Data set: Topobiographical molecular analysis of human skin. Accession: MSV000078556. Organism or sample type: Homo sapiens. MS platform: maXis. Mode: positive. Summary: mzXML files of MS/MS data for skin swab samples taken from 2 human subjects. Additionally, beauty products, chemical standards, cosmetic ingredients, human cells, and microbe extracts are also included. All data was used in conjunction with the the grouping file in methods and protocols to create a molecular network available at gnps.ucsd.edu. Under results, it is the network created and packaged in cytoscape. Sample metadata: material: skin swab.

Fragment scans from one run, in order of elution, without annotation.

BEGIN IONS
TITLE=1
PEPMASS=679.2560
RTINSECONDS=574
117.090 7
148.085 5
233.178 6
274.194 5
277.918 6
283.263 5
284.265 13
327.085 6
337.107 41
338.108 17
339.112 6
356.784 6
365.135 100
366.135 34
367.137 6
396.804 5
439.206 6
615.498 5
675.731 5
676.594 9
677.491 9
677.570 6
END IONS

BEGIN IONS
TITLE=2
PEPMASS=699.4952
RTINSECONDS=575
117.087 5
173.151 15
185.136 3
214.153 3
243.172 3
264.742 3
272.195 6
289.241 5
301.213 3
309.275 5
370.260 3
429.279 3
659.470 3
687.499 4
688.004 6
694.777 3
696.006 71
696.507 100
697.012 63
697.157 4
697.517 22
699.486 37
END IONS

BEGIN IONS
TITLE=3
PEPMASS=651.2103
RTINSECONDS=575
139.072 5
148.051 5
153.091 5
167.127 6
181.091 4
188.120 5
255.227 16
256.236 6
309.281 5
337.104 100
338.106 23
339.105 9
363.213 5
388.306 5
569.426 5
583.389 6
648.006 5
648.456 8
648.502 5
648.579 19
649.492 7
649.527 7
END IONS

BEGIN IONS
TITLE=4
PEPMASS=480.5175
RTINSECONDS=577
102.092 13
112.087 12
117.067 15
141.113 100
206.079 12
227.196 16
228.239 11
229.234 15
231.056 14
239.150 13
244.099 12
256.262 29
257.265 11
258.269 13
304.771 13
311.258 14
338.132 17
435.360 22
436.030 13
456.298 13
466.396 8
END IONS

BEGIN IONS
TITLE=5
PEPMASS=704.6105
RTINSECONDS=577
105.031 5
165.164 5
175.133 6
227.830 5
233.170 7
281.244 8
285.860 6
289.228 7
307.275 5
309.277 13
338.219 5
343.151 8
365.133 100
366.138 16
366.278 6
367.143 5
388.282 5
445.120 5
688.522 5
694.839 5
701.480 7
702.580 7
END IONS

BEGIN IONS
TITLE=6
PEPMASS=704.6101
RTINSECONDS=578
111.081 6
137.131 5
150.995 5
177.112 5
213.185 5
214.161 6
243.186 5
250.198 5
254.221 5
269.245 5
281.246 7
285.971 6
293.896 5
309.279 15
365.136 100
366.137 35
454.795 6
475.837 5
701.043 7
701.510 7
702.610 5
704.602 13
END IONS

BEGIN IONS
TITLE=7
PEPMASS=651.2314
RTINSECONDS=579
113.136 7
116.084 6
131.091 6
141.110 6
255.228 19
256.242 10
268.235 8
278.246 6
295.149 6
297.216 6
309.283 11
327.777 8
337.103 100
338.113 24
339.123 12
520.341 6
634.579 9
635.584 7
641.412 7
648.576 13
649.482 7
649.570 10
END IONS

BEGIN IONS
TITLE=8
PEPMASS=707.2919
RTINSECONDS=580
141.115 7
153.050 3
162.142 4
173.150 5
221.148 5
243.174 5
297.271 4
309.276 12
310.278 4
330.240 4
365.135 100
366.139 21
367.134 6
368.149 5
478.378 4
570.927 4
603.413 4
666.598 4
703.641 4
704.466 4
704.628 5
705.467 4
END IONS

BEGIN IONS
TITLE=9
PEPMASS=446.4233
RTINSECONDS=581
105.032 5
107.968 7
145.121 6
226.949 7
228.954 6
243.936 6
245.072 5
249.126 6
267.269 5
277.921 6
296.870 5
309.272 6
311.294 100
312.295 24
365.133 5
399.231 6
411.275 6
415.192 6
429.394 8
430.402 5
443.329 7
444.336 4
END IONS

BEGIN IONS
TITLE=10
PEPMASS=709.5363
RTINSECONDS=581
125.136 3
135.117 3
153.129 4
161.091 3
243.094 4
255.236 3
256.231 3
265.249 3
281.251 4
309.277 15
314.307 3
348.239 3
365.135 100
366.142 46
367.144 5
449.358 3
505.337 3
625.364 3
707.537 6
707.573 5
707.984 6
709.531 10
END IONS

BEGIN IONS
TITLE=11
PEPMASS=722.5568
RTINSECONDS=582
97.105 10
115.112 13
173.154 15
219.211 10
281.247 27
282.244 14
283.263 25
307.273 13
328.266 11
365.129 13
368.259 11
381.111 17
714.043 15
718.612 17
719.541 13
719.619 18
719.869 10
719.904 14
720.231 10
720.630 40
721.026 13
722.548 100
END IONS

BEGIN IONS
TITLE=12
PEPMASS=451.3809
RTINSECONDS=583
123.116 38
129.982 38
141.112 100
141.128 42
155.105 35
175.017 47
195.128 69
232.943 38
257.239 31
282.944 27
295.091 42
311.303 40
365.141 65
366.142 35
405.350 51
407.342 36
431.399 31
433.210 27
449.195 35
449.367 35
END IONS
